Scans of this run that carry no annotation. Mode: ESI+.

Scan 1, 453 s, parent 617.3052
strong (>30%): 617.3100
medium (5-30%): 259.0369 275.0328 315.0956 389.1548 561.2684 614.4329 615.3885 615.4318 615.4767
weak (<5%): 89.0663 153.0331 179.0643 195.0597 269.1321 281.1635 311.2995 319.2118 328.2129 519.2592 545.2360 599.4200

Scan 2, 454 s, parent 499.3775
strong (>30%): 497.3702 499.3727
medium (5-30%): 117.0935 141.1703 185.0859 188.1159 189.1632 195.0720 218.1469 243.1127 243.2132 261.0807 261.1112 341.2424 386.2307 396.2914 423.3067 439.3349 443.2253 479.3815 489.3114 497.3280

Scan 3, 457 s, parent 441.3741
strong (>30%): 85.0655 95.0890 109.1019 116.9961 133.1049 135.1176 153.1327 199.1436 215.1325 219.1762 231.1688 235.1644 295.2400 311.2495 405.3524 406.3643 423.2946 423.3656 424.3682 439.2564 439.3127 439.3591

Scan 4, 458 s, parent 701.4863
strong (>30%): 701.4795
medium (5-30%): 184.0777 699.4462
weak (<5%): 99.0241 121.1030 141.0587 175.1297 178.1189 261.1125 287.8691 290.2121 333.2029 339.2203 354.2797 373.1410 401.2300 419.2342 551.3248 684.5923 687.3358 699.3976 699.5031

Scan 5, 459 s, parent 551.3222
strong (>30%): 551.3192
weak (<5%): 101.0569 127.0707 175.0947 179.1388 187.0405 191.1795 229.1996 275.1826 317.2703 323.1014 326.2036 338.0947 371.0943 388.2968 405.3059 449.2603 477.2500 535.4274 549.3064 549.3431 549.4142

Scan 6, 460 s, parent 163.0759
strong (>30%): 105.0351 163.0737

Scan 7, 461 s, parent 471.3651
strong (>30%): 471.3701
medium (5-30%): 159.1161 163.1401 165.0513 179.1111 187.0891 191.1774 205.1221 251.0586 257.1583 257.9837 276.2464 365.3231 402.2431 425.3475 426.3130 437.2167 437.3496 453.3414 454.3441 469.3046 469.3727

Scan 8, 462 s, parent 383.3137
strong (>30%): 383.3152
medium (5-30%): 93.0483 97.0669 98.9894 109.0634 126.0673 127.0767 135.1247 149.1058 173.0964 177.1100 226.0529 233.1688 267.1454 323.2788 338.2903 338.3413 341.1774 360.1804 367.3284 367.3743 381.2390

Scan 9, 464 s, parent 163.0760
strong (>30%): 105.0314 163.0791
medium (5-30%): 107.0847

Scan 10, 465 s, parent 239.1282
strong (>30%): 105.0382 117.0929 163.0455 163.0762 239.1273
medium (5-30%): 95.0542 98.9829 106.0397 117.0694 164.0759
weak (<5%): 166.0021

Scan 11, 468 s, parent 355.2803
strong (>30%): 355.2783
medium (5-30%): 96.0828 99.0673 161.0855 184.1173 187.1590 189.1445 230.1472 239.1690 264.2235 284.1747 293.2723 313.2720 314.2808 331.2947 332.3204 333.2926 337.3034 353.2791
weak (<5%): 101.0578 281.2147 331.2527

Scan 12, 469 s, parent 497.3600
strong (>30%): 497.3632
medium (5-30%): 90.9651 111.1208 119.0919 133.0846 180.1490 209.1252 261.1125 295.2252 321.1179 337.2384 355.2784 381.2061 381.2466 381.2762 382.2483 442.1508 457.3337 461.3957 479.3180 495.3195 495.3709

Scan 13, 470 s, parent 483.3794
strong (>30%): 483.3739
medium (5-30%): 481.3625
weak (<5%): 93.0691 111.1212 191.1837 197.0968 199.1240 245.0849 247.1950 281.1521 282.2908 294.2049 324.4007 328.1538 329.2446 330.2477 418.3985 441.3440 463.4526 467.3779 481.1842 481.2289

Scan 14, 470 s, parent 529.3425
strong (>30%): 223.0599 251.0530 269.0678 325.1304 381.1838
medium (5-30%): 98.9888 151.0469 169.0853 219.1359 245.1428 251.1299 279.1275 339.2938 353.1830 382.1440 382.1653 425.2274 451.3570 479.3719 509.4076 527.3660 529.3436

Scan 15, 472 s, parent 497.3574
strong (>30%): 261.1055 381.2805 382.2574 495.3366 495.3702
medium (5-30%): 121.0644 187.1098 197.1288 198.1335 254.9146 258.1981 271.2436 283.2667 295.2106 385.2779 399.3007 403.2605 423.2842 439.3059 441.3318 481.3362 482.3623

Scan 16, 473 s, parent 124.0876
strong (>30%): 124.0885
medium (5-30%): 106.0605

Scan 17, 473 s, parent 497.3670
strong (>30%): 259.1303 261.1071 381.2747 382.2757 439.3116 494.3356 495.3382 495.3636
medium (5-30%): 143.1081 160.1186 177.0982 221.0933 259.1767 267.2548 299.2128 331.2052 357.2812 413.3033 413.3266 439.2566 467.1605 494.3855

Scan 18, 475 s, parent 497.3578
strong (>30%): 217.1369 261.1046 497.3623
medium (5-30%): 153.1231 163.0724 183.0996 197.0903 211.0983 215.1370 220.1065 243.2044 261.1882 277.2184 339.2873 381.2763 383.2459 395.3027 424.3633 456.3317 457.2635 481.3773 495.3405

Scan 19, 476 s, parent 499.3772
strong (>30%): 499.3746
medium (5-30%): 497.3574
weak (<5%): 135.0961 167.1123 179.1868 191.1022 195.1023 211.1331 224.1438 227.1476 261.1157 277.1380 293.1734 357.2485 361.2355 367.2716 381.2816 382.2196 450.3860 462.3786 481.3921 497.2868

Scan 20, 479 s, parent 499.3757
strong (>30%): 497.3728 499.3711
medium (5-30%): 97.1034 135.0753 173.1042 177.1524 183.0294 214.1491 223.2006 225.1158 244.0926 256.9710 257.0249 257.0470 261.1088 284.2947 303.1810 313.1017 331.2061 410.2686 497.1429 497.3008

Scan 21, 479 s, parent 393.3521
strong (>30%): 393.3478
medium (5-30%): 98.9816 99.0819 125.1277 135.0844 146.1032 149.1281 157.0974 163.0837 171.1137 233.0853 239.1857 253.1239 253.1958 273.2533 281.2274 317.2468 325.1981 337.0901 375.2747 378.3326 391.3755

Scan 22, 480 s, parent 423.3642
strong (>30%): 119.0859 136.1233 137.0833 161.1054 172.1298 180.9947 181.9703 230.1608 237.0499 241.2038 269.2240 312.1465 337.0858 343.2968 349.1183 350.2445 362.1583 367.1939 405.3302 406.3514 421.3159
medium (5-30%): 183.1077

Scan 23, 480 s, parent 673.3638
strong (>30%): 673.3683
medium (5-30%): 113.0588 305.1413 407.1569 407.2019 408.2055 470.2676 617.3015 671.4540
weak (<5%): 148.0694 163.0555 197.1010 249.0517 331.0617 337.1009 355.2498 380.1787 461.2047 543.2141 583.3040 617.4160 670.4283

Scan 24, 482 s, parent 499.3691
strong (>30%): 109.0147 123.1128 135.1204 137.1430 331.2172 355.2714 381.2748 459.3363 497.2696 497.3553
medium (5-30%): 105.0698 139.0561 159.0781 195.0694 217.1831 399.2659 415.2888 429.2714 439.3312 461.3257 461.3695 497.5149

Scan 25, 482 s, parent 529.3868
strong (>30%): 527.3952 529.3934
medium (5-30%): 95.0518 163.0798 163.1565 175.1519 177.1511 189.1702 201.1543 203.1562 203.1813 207.1348 215.1737 249.1904 257.2146 263.2077 382.1919 469.3373 493.3874 498.4303 514.4114 526.4311

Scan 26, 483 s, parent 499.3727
strong (>30%): 499.3764
medium (5-30%): 459.3210 497.3636
weak (<5%): 81.0637 187.1320 230.1921 243.2215 246.8751 261.0859 261.1894 305.1711 321.2338 349.2675 353.2365 423.2999 425.2991 439.3169 460.2750 460.3042 481.4346 482.2956 497.2596

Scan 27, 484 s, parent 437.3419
strong (>30%): 437.3409
medium (5-30%): 98.9831 407.2701 419.3229 435.3009 435.3418
weak (<5%): 93.0722 124.0820 157.0999 199.1392 213.1242 219.1859 225.1647 239.1470 241.1440 283.1575 353.2462 361.2916 395.3624 420.3572 421.3521 434.4283

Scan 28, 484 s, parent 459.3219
strong (>30%): 459.3222
medium (5-30%): 110.1066 119.0632 155.1106 175.1024 177.1602 184.0892 187.1538 200.1444 275.2303 289.1761 311.2485 441.3567 457.3630
weak (<5%): 129.0660 149.1115 189.1709 197.0734 215.1524 357.2788 382.1328 423.4633

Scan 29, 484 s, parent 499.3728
strong (>30%): 499.3699
medium (5-30%): 95.0805 109.0969 133.0829 171.1155 175.1468 211.1388 235.1281 277.1995 281.2356 295.2188 399.2645 459.3131 465.3071 479.3407 496.4265 497.3632
weak (<5%): 261.1198 313.0934 324.2054 385.2510 460.3426

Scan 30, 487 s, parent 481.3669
strong (>30%): 481.3660
medium (5-30%): 91.0501 133.0787 179.1476 189.1731 258.1510 325.2703 327.2097 339.3358 433.3815 461.3822 479.3504
weak (<5%): 163.1074 187.1404 201.1126 281.1619 321.2824 327.2487 445.3972 465.3339 479.4379

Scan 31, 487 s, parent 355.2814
strong (>30%): 96.0890 135.1112 331.3088 332.2766 353.2923 355.2822
medium (5-30%): 107.0501 110.8978 155.1825 222.0496 241.2127 251.2790 263.1017 299.2536 313.2637 313.2838 353.3667

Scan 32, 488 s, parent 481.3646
strong (>30%): 481.3700
medium (5-30%): 105.0691 110.1041 120.1310 146.0871 180.1137 191.1821 195.1054 197.1281 208.1207 270.1656 291.2969 311.2148 327.1835 371.3049 425.2440 445.4879 460.3996 461.3449 478.3994 479.3032 479.3463

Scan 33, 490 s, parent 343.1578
strong (>30%): 163.0764
medium (5-30%): 105.0342 159.0309 164.0773 283.2054 309.2357 341.2565
weak (<5%): 323.2294

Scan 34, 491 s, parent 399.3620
strong (>30%): 152.1162 163.1106 173.1344 177.1313 179.1391 187.1221 199.1447 207.1951 381.3372 382.3269 383.3317 397.3028 399.3672
medium (5-30%): 95.0579 109.1028 159.1146 225.1707 227.1793 229.1746 278.1407 285.2400 375.2265

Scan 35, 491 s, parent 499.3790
strong (>30%): 499.3771
medium (5-30%): 95.0881 133.0783 134.1011 157.1165 165.0915 183.1002 223.1232 229.0777 241.0391 241.0634 273.2572 274.2187 283.2072 319.2162 399.3688 441.3181 463.4131 465.4135 497.2841 497.3320 497.3665

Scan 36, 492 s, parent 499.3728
strong (>30%): 479.3591 497.3039 497.3724
medium (5-30%): 111.0829 203.1716 219.1878 222.1095 223.1334 232.1703 264.1737 276.2114 312.2231 313.2629 315.1118 330.2291 343.2975 345.2247 362.2221 433.3192 437.3272 439.2838 455.3672

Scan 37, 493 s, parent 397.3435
strong (>30%): 85.1021 98.9866 109.1038 219.1851 267.1374 395.3063 395.3669
medium (5-30%): 91.0573 105.0737 121.0971 123.1086 138.1216 161.1322 176.1446 199.1499 229.1891 242.1355 257.2220 260.2321 337.0435 379.2665 381.3556

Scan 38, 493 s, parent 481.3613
strong (>30%): 94.0720 112.1212 141.1275 159.1206 211.0841 249.1424 261.2422 343.2057 405.1986 460.3409 460.3688 479.3380
medium (5-30%): 179.0721 198.1439 273.2434 291.2020 337.3138 393.3241 443.3886 465.3698 472.7052 478.3478

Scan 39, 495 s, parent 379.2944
strong (>30%): 98.9844
medium (5-30%): 98.9447 117.0698 157.1071 161.1356 199.1367 199.1562 229.9780 236.9871 239.0016 239.1394 255.2095 261.2692 273.1371 279.2122 307.2552 313.2638 328.2416 350.3502 363.2480 377.2340 377.3030

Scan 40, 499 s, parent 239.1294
strong (>30%): 163.0765

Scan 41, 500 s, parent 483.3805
strong (>30%): 483.3853
medium (5-30%): 211.1267 481.3630
weak (<5%): 93.0745 99.0499 105.0760 156.0647 159.0895 175.1001 185.1181 189.1125 199.1220 205.1619 213.1735 217.1879 243.2134 257.1950 289.2589 327.1761 369.3130 380.2434 463.3222

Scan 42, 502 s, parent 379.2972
strong (>30%): 98.9836
medium (5-30%): 95.0867 98.9537 113.0783 116.9934 177.1295 177.1773 191.1867 195.1208 239.1421 281.1074 287.2473 295.0258 325.2946 361.2399 377.0990 377.2945 377.3279
weak (<5%): 362.2427

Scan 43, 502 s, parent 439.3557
strong (>30%): 83.0886 98.9852 125.1361 163.1443 165.1305 173.1331 177.1242 177.1662 207.1549 211.1577 217.1783 243.1210 287.2261 297.2329 353.2432 357.2665 393.3283 423.3652 424.3881 437.2712 437.3047 437.3479

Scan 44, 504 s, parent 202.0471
strong (>30%): 202.0479
medium (5-30%): 162.8825

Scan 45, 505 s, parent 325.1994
strong (>30%): 325.1984
medium (5-30%): 109.0947 125.1234 137.1310 165.1329 211.1133 269.1448
weak (<5%): 164.9510 202.8317 213.7655 266.0171 289.2416

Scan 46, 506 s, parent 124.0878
strong (>30%): 124.0874
weak (<5%): 108.0547

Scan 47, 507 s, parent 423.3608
strong (>30%): 107.0898 109.1002 147.1137 159.1221 161.1344 162.9840 163.1436 175.1169 175.1528 180.9864 189.1669 205.1433 219.1805 237.0566 241.2035 245.2428 269.2237 283.2447 327.2589 379.3594 381.3097 407.3642

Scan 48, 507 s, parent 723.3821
strong (>30%): 723.3918
medium (5-30%): 128.0809 135.0811 316.9774 327.2590 365.1974 451.1603 465.2087 519.3895 550.4739 555.2144 611.2498 621.4103 633.2906 667.3065 667.3485 720.4861 721.4061 721.4511 721.5159
weak (<5%): 150.0833 365.1509

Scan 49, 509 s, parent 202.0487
strong (>30%): 202.0455
medium (5-30%): 125.0992 156.0852 165.1314

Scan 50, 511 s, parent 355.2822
strong (>30%): 355.2799
medium (5-30%): 125.1384 163.1067 195.1067 215.0594 241.2131 242.1970 247.2419 331.2777 338.2996 353.0854 353.1839 353.2769
weak (<5%): 95.0969

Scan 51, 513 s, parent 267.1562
strong (>30%): 149.0712 172.0954

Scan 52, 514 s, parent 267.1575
strong (>30%): 267.1513

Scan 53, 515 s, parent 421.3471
strong (>30%): 109.1056 180.9899 191.1819 421.3524
medium (5-30%): 99.1181 121.0902 151.0972 164.9808 165.0866 175.1214 175.1479 179.1739 180.9304 185.0895 217.1386 237.0594 255.1892 293.1084 311.1304 326.2303 337.3035 404.2411

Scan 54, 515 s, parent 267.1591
strong (>30%): 267.1552
medium (5-30%): 97.0977 149.1332 167.1134 189.1557 209.1020 231.1457 249.1224 249.1457 251.1996
weak (<5%): 171.1135

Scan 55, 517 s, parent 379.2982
strong (>30%): 98.9863 239.1464 377.3260
medium (5-30%): 149.1242 159.1172 177.1615 185.1291 195.1219 213.1799 251.1693 293.2184 338.3275 344.2250
weak (<5%): 189.1341

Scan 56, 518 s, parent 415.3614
strong (>30%): 82.0643 95.0791 108.0727 109.1049 119.0863 141.0710 161.1184 169.1163 173.1297 189.1310 239.1854 247.2434 261.2319 261.2733 327.3056 395.3275 395.3648 397.3733 413.2550 413.2952 413.3399 413.3786

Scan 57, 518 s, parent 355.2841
strong (>30%): 353.2672 355.2814
medium (5-30%): 127.0847 222.0433 233.0735 239.1153 247.2320 312.2853 353.2330
weak (<5%): 127.1099

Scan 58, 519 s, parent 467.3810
strong (>30%): 465.3682
medium (5-30%): 88.9058 89.0568 98.9837 109.1059 121.0992 183.1765 199.1242 219.1946 238.1210 253.1601 255.1212 283.1704 289.3030 304.2379 304.2967 377.3779 429.3186 431.3857 447.3405 447.3920 449.4135

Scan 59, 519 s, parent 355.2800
strong (>30%): 355.2758
medium (5-30%): 95.0885 99.0391 191.1855 222.0813 241.2004 336.3228 352.9303 353.2787
weak (<5%): 352.2813

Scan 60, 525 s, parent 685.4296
strong (>30%): 685.4253
medium (5-30%): 683.4741
weak (<5%): 133.0868 149.1349 179.1504 217.1109 227.1234 261.1154 292.1369 356.0811 371.2931 411.3438 431.2768 440.1624 442.2023 446.0650 459.3387 481.1954 664.4664 665.4587 665.4921 681.5054

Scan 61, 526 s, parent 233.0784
strong (>30%): 233.0782
medium (5-30%): 134.0872 150.9624

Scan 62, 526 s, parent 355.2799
strong (>30%): 355.2839
medium (5-30%): 133.0578 149.1356 157.1208 211.1417 211.1633 267.1893 277.1859 339.2262 353.1570 353.2732
weak (<5%): 222.0554

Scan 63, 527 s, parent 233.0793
strong (>30%): 233.0767
medium (5-30%): 215.1056

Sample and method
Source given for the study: environmental samples
Acquired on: maXis
Study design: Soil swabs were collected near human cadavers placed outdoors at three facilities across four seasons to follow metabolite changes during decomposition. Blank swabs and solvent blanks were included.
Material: soil swab near human cadaver
Setting: temperate forest facility
Method: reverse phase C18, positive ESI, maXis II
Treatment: cadaver decomposition
Project: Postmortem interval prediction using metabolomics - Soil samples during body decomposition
